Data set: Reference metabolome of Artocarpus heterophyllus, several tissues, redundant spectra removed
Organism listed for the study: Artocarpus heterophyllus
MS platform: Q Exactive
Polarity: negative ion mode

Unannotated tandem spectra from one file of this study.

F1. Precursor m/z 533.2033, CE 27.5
(59.0125 396) | (71.0126 176) | (75.0075 184) | (89.0233 141) | (91.0542 119) | (109.0283 198) | (121.0285 259) | (135.0442 1000) | (163.0392 249) | (164.0472 117) | (233.0823 171) | (370.1414 118) | (371.1502 299) | (533.2001 139)

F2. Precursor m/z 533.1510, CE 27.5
(59.0125 479) | (71.0125 425) | (87.0075 260) | (89.0232 452) | (101.0232 247) | (113.0231 149) | (119.0340 192) | (121.0286 155) | (149.0235 710) | (164.0471 454) | (191.0556 195) | (208.0371 183) | (223.0607 1000) | (309.0824 598)

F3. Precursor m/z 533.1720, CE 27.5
(59.0125 16) | (85.0282 87) | (87.0074 16) | (93.0332 26) | (108.0205 13) | (109.0281 14) | (127.0389 19) | (152.0107 16) | (173.0437 11) | (191.0554 1000) | (192.0591 32) | (489.1257 15)

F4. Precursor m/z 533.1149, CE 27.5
(59.0125 89) | (71.0125 65) | (85.0283 60) | (95.0128 39) | (99.0077 28) | (108.0205 600) | (109.0286 265) | (135.9822 27) | (151.0390 32) | (152.0106 1000) | (153.0187 50) | (191.0557 45) | (489.1248 818) | (490.1267 89)

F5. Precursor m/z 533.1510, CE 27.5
(59.0125 479) | (71.0125 425) | (87.0075 260) | (89.0232 452) | (101.0232 247) | (113.0231 149) | (119.0340 192) | (121.0286 155) | (149.0235 710) | (164.0471 454) | (191.0556 195) | (208.0371 183) | (223.0607 1000) | (309.0824 598)

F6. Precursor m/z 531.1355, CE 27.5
(59.0125 166) | (71.0125 85) | (85.0282 210) | (89.0231 60) | (93.0333 61) | (99.0077 92) | (113.0232 66) | (121.0283 70) | (137.0235 57) | (151.0392 1000) | (191.0185 48) | (191.0553 63) | (445.1364 78) | (487.1451 83)

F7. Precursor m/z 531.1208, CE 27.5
(59.0125 128) | (71.0126 333) | (72.9918 300) | (73.0282 259) | (85.0283 539) | (95.0126 139) | (101.0232 138) | (113.0234 1000) | (129.0183 195) | (131.0340 294) | (157.0135 124) | (175.0242 618) | (235.0456 185) | (337.0783 120)

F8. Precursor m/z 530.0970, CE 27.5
(85.0283 162) | (86.0235 114) | (100.0027 102) | (173.0601 124) | (176.0017 193) | (187.0394 175) | (191.0555 1000) | (216.0662 149) | (219.0115 149) | (242.0457 97) | (294.0444 202) | (353.0879 110) | (512.0873 208) | (530.0976 316)

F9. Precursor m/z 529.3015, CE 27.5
(57.0332 24) | (59.0125 62) | (71.0125 45) | (89.0231 33) | (101.0232 41) | (113.0961 125) | (161.0446 17) | (167.1070 18) | (195.1384 22) | (211.1333 29) | (249.2213 21) | (253.0926 173) | (293.2121 1000) | (294.2153 79)

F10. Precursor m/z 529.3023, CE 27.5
(59.0125 231) | (71.0126 270) | (72.9918 77) | (75.0075 212) | (85.0283 318) | (87.0074 109) | (99.0076 137) | (113.0234 451) | (249.0615 109) | (255.2329 139) | (267.0719 133) | (279.2329 860) | (280.2368 81) | (529.3019 1000)

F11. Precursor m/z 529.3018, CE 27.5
(59.0125 116) | (71.0125 90) | (85.0283 20) | (89.0232 78) | (101.0232 93) | (113.0232 50) | (119.0340 20) | (161.0446 41) | (195.1383 85) | (223.1337 66) | (253.0927 366) | (275.2018 55) | (293.2123 1000) | (294.2159 65)

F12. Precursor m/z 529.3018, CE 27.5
(59.0125 173) | (71.0126 102) | (71.0490 34) | (89.0231 71) | (101.0233 100) | (113.0234 46) | (161.0444 45) | (235.1700 461) | (236.1734 44) | (253.0927 379) | (275.2016 551) | (276.2054 61) | (293.2123 1000) | (294.2153 91)

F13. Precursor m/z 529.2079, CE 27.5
(59.0125 60) | (93.0333 71) | (119.0491 1000) | (135.0441 644) | (149.0599 167) | (187.0755 71) | (193.0651 369) | (201.0908 80) | (205.0864 521) | (219.1022 65) | (232.1709 46) | (307.1341 49) | (325.1445 903) | (326.1476 88)

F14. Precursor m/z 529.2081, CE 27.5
(59.0125 34) | (93.0335 17) | (119.0492 1000) | (120.0526 38) | (135.0441 47) | (189.0914 30) | (205.0861 23) | (325.1443 172) | (326.1479 18)

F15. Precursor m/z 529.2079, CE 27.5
(59.0125 38) | (93.0333 16) | (119.0492 1000) | (120.0525 37) | (135.0444 13) | (325.1445 139) | (326.1479 14)

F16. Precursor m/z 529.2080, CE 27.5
(59.0125 116) | (71.0126 45) | (73.0282 84) | (93.0333 106) | (101.0233 64) | (119.0492 1000) | (135.0442 339) | (149.0600 108) | (187.0760 132) | (201.0915 158) | (205.0866 352) | (307.1340 248) | (325.1446 599) | (326.1481 53)

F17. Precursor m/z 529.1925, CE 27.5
(59.0125 104) | (71.0125 64) | (73.0282 75) | (99.0076 87) | (101.0232 50) | (113.0232 63) | (135.0441 60) | (163.0392 545) | (178.0627 550) | (179.0683 40) | (193.0863 1000) | (194.0896 46) | (487.1819 173) | (529.1923 138)

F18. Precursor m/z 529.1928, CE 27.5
(59.0125 157) | (71.0126 91) | (73.0282 89) | (99.0076 135) | (101.0233 79) | (113.0234 82) | (135.0443 97) | (163.0392 716) | (178.0628 783) | (193.0168 709) | (193.0863 1000) | (194.0899 56) | (487.1821 144) | (529.1921 76)

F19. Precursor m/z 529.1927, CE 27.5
(59.0125 1000) | (71.0126 326) | (73.0283 157) | (85.0282 136) | (89.0232 143) | (96.9589 103) | (101.0232 242) | (113.0232 122) | (119.0338 71) | (161.0448 81) | (307.1559 78) | (399.2019 81) | (485.2038 267) | (529.1870 68)

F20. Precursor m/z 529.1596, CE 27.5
(79.9561 21) | (96.9589 1000) | (529.1591 57)

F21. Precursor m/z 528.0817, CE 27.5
(71.0124 60) | (96.9589 642) | (100.0215 48) | (101.0054 56) | (108.0205 501) | (109.0284 382) | (112.0215 64) | (144.0115 319) | (152.0107 557) | (153.0185 206) | (230.0115 51) | (341.0522 72) | (484.0911 328) | (528.0814 1000)

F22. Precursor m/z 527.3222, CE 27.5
(59.0125 1000) | (71.0126 161) | (73.0282 54) | (85.0283 51) | (89.0231 48) | (101.0233 110) | (113.0234 75) | (135.0439 27) | (161.0445 47) | (289.1801 27) | (290.1847 36) | (291.1914 58) | (467.3015 109) | (485.3117 94)

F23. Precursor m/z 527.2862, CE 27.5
(59.0125 200) | (71.0126 227) | (72.9917 68) | (75.0074 188) | (85.0283 252) | (87.0075 93) | (95.0126 76) | (99.0076 117) | (113.0233 490) | (249.0617 92) | (267.0727 106) | (277.2174 709) | (509.2729 60) | (527.2858 1000)

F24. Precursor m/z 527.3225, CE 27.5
(59.0125 1000) | (71.0125 139) | (73.0282 36) | (83.0127 19) | (85.0283 42) | (89.0231 41) | (101.0232 82) | (101.0597 25) | (113.0234 63) | (135.0441 35) | (161.0446 41) | (291.1960 21) | (467.3011 64) | (485.3115 82)

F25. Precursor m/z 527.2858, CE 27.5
(59.0125 147) | (71.0126 80) | (89.0233 53) | (101.0232 77) | (113.0231 38) | (125.0961 46) | (171.1020 42) | (247.2073 40) | (253.0928 240) | (263.2015 131) | (273.1849 94) | (291.1966 1000) | (292.2002 86) | (527.2861 67)

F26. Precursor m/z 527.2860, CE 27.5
(59.0125 81) | (71.0126 69) | (71.0489 41) | (89.0230 47) | (101.0232 59) | (111.0808 24) | (113.0234 21) | (195.1383 30) | (253.0925 191) | (263.2006 33) | (273.1863 30) | (291.1966 1000) | (292.2002 72) | (527.2864 45)

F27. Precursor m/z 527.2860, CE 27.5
(59.0125 94) | (71.0125 59) | (89.0232 37) | (101.0233 55) | (111.0803 26) | (113.0234 27) | (125.0960 27) | (247.2061 27) | (253.0928 209) | (263.2014 67) | (273.1859 58) | (291.1966 1000) | (292.1997 98) | (527.2856 43)

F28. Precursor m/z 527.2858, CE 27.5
(59.0126 139) | (71.0126 199) | (72.9921 47) | (75.0076 259) | (85.0284 182) | (87.0076 76) | (99.0077 137) | (113.0235 254) | (249.0617 255) | (277.2173 1000) | (278.2214 98) | (445.2369 73) | (509.2772 41) | (527.2861 768)

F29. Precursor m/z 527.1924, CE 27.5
(59.0125 157) | (71.0125 57) | (109.0284 164) | (121.0284 452) | (133.0285 300) | (135.0442 60) | (146.0364 57) | (177.0913 70) | (189.0913 176) | (201.0915 318) | (291.1969 176) | (323.1288 1000) | (324.1323 101) | (527.1907 67)

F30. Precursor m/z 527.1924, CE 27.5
(59.0125 157) | (71.0125 57) | (109.0284 164) | (121.0284 452) | (133.0285 300) | (135.0442 60) | (146.0364 57) | (177.0913 70) | (189.0913 176) | (201.0915 318) | (291.1969 176) | (323.1288 1000) | (324.1323 101) | (527.1907 67)

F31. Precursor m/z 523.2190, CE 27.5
(59.0125 241) | (71.0125 192) | (85.0282 78) | (89.0231 87) | (96.9589 190) | (101.0232 155) | (121.0284 116) | (122.0364 104) | (165.0549 236) | (179.0705 78) | (346.1420 104) | (361.1656 1000) | (362.1685 102) | (523.2180 980)

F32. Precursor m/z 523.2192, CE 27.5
(59.0126 29) | (71.0126 27) | (109.0284 47) | (121.0285 138) | (122.0364 121) | (135.0443 25) | (137.0238 31) | (147.0443 63) | (165.0549 281) | (179.0706 93) | (315.1241 30) | (346.1420 115) | (361.1657 1000) | (362.1689 100)

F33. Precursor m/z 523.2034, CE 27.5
(59.0125 338) | (71.0125 149) | (73.0282 106) | (83.0125 39) | (89.0233 131) | (99.0077 113) | (101.0232 85) | (113.0235 70) | (143.1068 1000) | (144.1099 50) | (149.0449 81) | (185.1176 60) | (191.0559 41) | (227.1287 60)

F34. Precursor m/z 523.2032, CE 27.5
(59.0125 1000) | (71.0125 618) | (73.0282 313) | (75.0075 122) | (83.0126 143) | (85.0283 357) | (89.0232 369) | (99.0077 320) | (101.0232 436) | (113.0234 297) | (119.0338 122) | (161.0450 171) | (390.2224 102) | (391.2252 206)

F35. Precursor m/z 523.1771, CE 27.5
(78.9578 710) | (99.9247 224) | (110.9841 126) | (115.9196 176) | (116.9274 161) | (164.9952 78) | (179.8914 243) | (180.8993 183) | (193.9073 375) | (194.9152 207) | (196.8942 913) | (210.9100 100) | (255.2332 103) | (523.1772 1000)

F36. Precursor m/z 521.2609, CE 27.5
(59.0126 683) | (71.0126 538) | (73.0283 247) | (85.0283 189) | (89.0232 494) | (99.0076 844) | (101.0232 231) | (113.0234 379) | (149.0447 342) | (151.0392 193) | (161.0449 163) | (191.0555 339) | (329.1398 158) | (521.2617 1000)

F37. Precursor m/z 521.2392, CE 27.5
(59.0125 1000) | (71.0125 81) | (85.0282 20) | (89.0232 21) | (93.0333 26) | (101.0232 28) | (106.0414 46) | (113.0234 34) | (149.0600 212) | (149.0961 38) | (161.0447 69) | (175.1123 91) | (281.1537 34) | (299.1652 181)

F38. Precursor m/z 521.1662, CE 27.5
(59.0126 119) | (71.0126 69) | (73.0282 40) | (85.0284 22) | (89.0232 22) | (99.0075 38) | (101.0233 39) | (108.0205 342) | (113.0233 45) | (157.0648 15) | (185.0601 1000) | (186.0636 58) | (479.1551 84) | (521.1658 75)

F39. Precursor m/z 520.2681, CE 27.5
(78.9578 464) | (96.9685 61) | (150.9789 16) | (152.9950 1000) | (153.9983 17) | (171.0058 41) | (433.2361 196) | (434.2394 21) | (520.2651 25)

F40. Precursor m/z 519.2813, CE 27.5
(59.0125 1000) | (71.0125 62) | (73.0283 18) | (83.0128 11) | (85.0284 18) | (89.0233 19) | (101.0232 39) | (113.0234 23) | (161.0452 19) | (399.2382 93) | (417.2497 103) | (459.2648 13)

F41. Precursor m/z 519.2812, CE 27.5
(59.0125 1000) | (71.0126 49) | (73.0283 19) | (85.0281 23) | (89.0234 15) | (101.0235 34) | (113.0235 44) | (119.0491 31) | (135.0440 22) | (161.0448 21) | (357.1641 15) | (399.2390 114) | (417.2478 39) | (459.2621 15)

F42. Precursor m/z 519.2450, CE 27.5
(59.0125 468) | (71.0125 205) | (73.0283 86) | (89.0231 85) | (101.0232 141) | (113.0234 83) | (121.0283 74) | (135.0443 199) | (205.1225 89) | (223.1334 1000) | (253.0926 244) | (357.1712 231) | (357.2642 179) | (459.2216 100)

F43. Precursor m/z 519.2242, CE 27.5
(59.0125 1000) | (71.0125 211) | (73.0282 70) | (85.0282 97) | (89.0231 67) | (101.0232 128) | (113.0233 103) | (119.0491 115) | (147.0808 411) | (149.0599 781) | (161.0444 154) | (165.0919 67) | (173.0967 93) | (297.1499 69)

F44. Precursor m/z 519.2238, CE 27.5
(59.0125 1000) | (71.0125 966) | (73.0282 325) | (83.0125 107) | (85.0283 419) | (89.0232 448) | (99.0076 413) | (101.0232 595) | (113.0233 506) | (149.0446 241) | (161.0448 494) | (191.0556 215) | (387.1815 368) | (519.2228 637)

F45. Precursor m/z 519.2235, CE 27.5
(59.0125 894) | (71.0125 186) | (85.0282 83) | (89.0232 72) | (101.0233 113) | (113.0231 70) | (119.0493 136) | (147.0806 479) | (149.0599 1000) | (161.0446 168) | (165.0911 74) | (173.0960 84) | (191.1065 78) | (297.1496 85)

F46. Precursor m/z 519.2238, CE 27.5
(59.0125 1000) | (61.9870 108) | (71.0126 196) | (73.0282 120) | (83.0125 46) | (85.0284 63) | (89.0231 101) | (101.0233 175) | (113.0233 107) | (135.0446 44) | (149.0599 371) | (161.0441 40) | (459.2009 100) | (501.2130 68)

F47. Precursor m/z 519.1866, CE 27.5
(59.0125 1000) | (71.0126 63) | (71.0837 23) | (73.0284 29) | (85.0282 35) | (89.0232 18) | (101.0232 52) | (113.0234 20) | (119.0492 291) | (161.0451 21) | (255.1023 110) | (315.2549 32) | (459.2976 17) | (477.3063 54)

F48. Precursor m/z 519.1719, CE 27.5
(59.0125 78) | (71.0126 66) | (85.0284 35) | (89.0231 47) | (121.0285 61) | (149.0235 533) | (164.0471 487) | (179.0705 49) | (190.0265 68) | (205.0503 67) | (208.0374 47) | (223.0608 1000) | (224.0644 45) | (295.1035 34)

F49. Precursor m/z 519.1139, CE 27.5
(59.0125 585) | (61.9871 144) | (71.0125 268) | (73.0282 161) | (89.0232 144) | (93.0335 131) | (101.0232 261) | (107.0127 161) | (119.0491 320) | (149.0598 156) | (151.0027 483) | (271.0612 1000) | (357.1323 138) | (475.1232 267)

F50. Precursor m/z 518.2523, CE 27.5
(78.9578 441) | (96.9684 57) | (150.9792 14) | (152.9949 1000) | (171.0055 34) | (431.2203 191) | (432.2244 24) | (518.2518 27)

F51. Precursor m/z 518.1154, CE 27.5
(59.0125 143) | (71.0125 74) | (85.0283 33) | (89.0234 56) | (99.0078 49) | (101.0233 34) | (108.0205 92) | (113.0234 35) | (138.0188 1000) | (180.0296 33) | (181.0857 46) | (182.0450 53) | (191.0557 39) | (474.1275 59)

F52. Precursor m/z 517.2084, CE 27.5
(59.0125 227) | (91.0541 127) | (109.0284 415) | (121.0285 446) | (135.0442 1000) | (147.0442 94) | (191.0707 67) | (218.0943 255) | (219.1021 169) | (233.1179 140) | (245.1181 149) | (323.1283 75) | (355.1551 835) | (356.1584 96)

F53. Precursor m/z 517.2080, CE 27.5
(59.0125 1000) | (71.0126 598) | (85.0283 113) | (89.0232 607) | (101.0233 312) | (113.0233 242) | (119.0341 255) | (119.0491 387) | (203.0704 82) | (215.0710 217) | (217.0865 499) | (322.1214 102) | (337.1444 494) | (517.2118 82)

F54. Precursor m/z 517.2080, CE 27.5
(59.0125 1000) | (71.0126 613) | (85.0282 129) | (89.0232 586) | (101.0233 366) | (113.0233 216) | (119.0341 270) | (119.0490 328) | (203.0708 70) | (215.0711 151) | (217.0866 438) | (322.1219 74) | (337.1445 395) | (517.2153 77)

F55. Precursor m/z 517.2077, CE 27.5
(59.0125 182) | (71.0125 98) | (91.0540 116) | (109.0284 277) | (121.0285 347) | (135.0441 1000) | (217.0864 238) | (218.0939 113) | (219.1019 120) | (233.1175 73) | (245.1176 73) | (355.1549 466) | (356.1583 63) | (517.2084 102)

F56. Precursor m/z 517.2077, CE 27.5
(59.0125 182) | (71.0125 98) | (91.0540 116) | (109.0284 277) | (121.0285 347) | (135.0441 1000) | (217.0864 238) | (218.0939 113) | (219.1019 120) | (233.1175 73) | (245.1176 73) | (355.1549 466) | (356.1583 63) | (517.2084 102)

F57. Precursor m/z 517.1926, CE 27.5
(59.0125 1000) | (71.0125 415) | (85.0281 137) | (89.0231 507) | (99.0075 155) | (101.0229 174) | (113.0233 131) | (125.0232 193) | (135.0441 162) | (148.0521 156) | (191.0552 129) | (233.0663 166) | (293.0880 605) | (306.0758 149)

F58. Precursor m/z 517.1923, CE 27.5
(57.0332 81) | (59.0125 1000) | (71.0126 295) | (73.0281 93) | (85.0282 127) | (89.0231 220) | (99.0440 64) | (101.0232 181) | (113.0231 111) | (125.0235 86) | (135.0442 61) | (163.0760 64) | (191.0552 105) | (293.0872 83)

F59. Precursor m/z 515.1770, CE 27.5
(59.0125 32) | (71.0125 17) | (73.0281 10) | (89.0233 14) | (93.0333 531) | (94.0367 14) | (99.0076 29) | (113.0233 12) | (137.0234 1000) | (138.0267 34) | (191.0553 14)

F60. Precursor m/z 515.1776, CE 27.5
(59.0125 1000) | (71.0125 186) | (73.0282 153) | (101.0232 131) | (135.0441 300) | (149.0235 187) | (162.0313 138) | (164.0472 303) | (177.0549 187) | (179.0711 337) | (187.1119 166) | (191.0555 204) | (223.1334 457) | (267.1236 358)
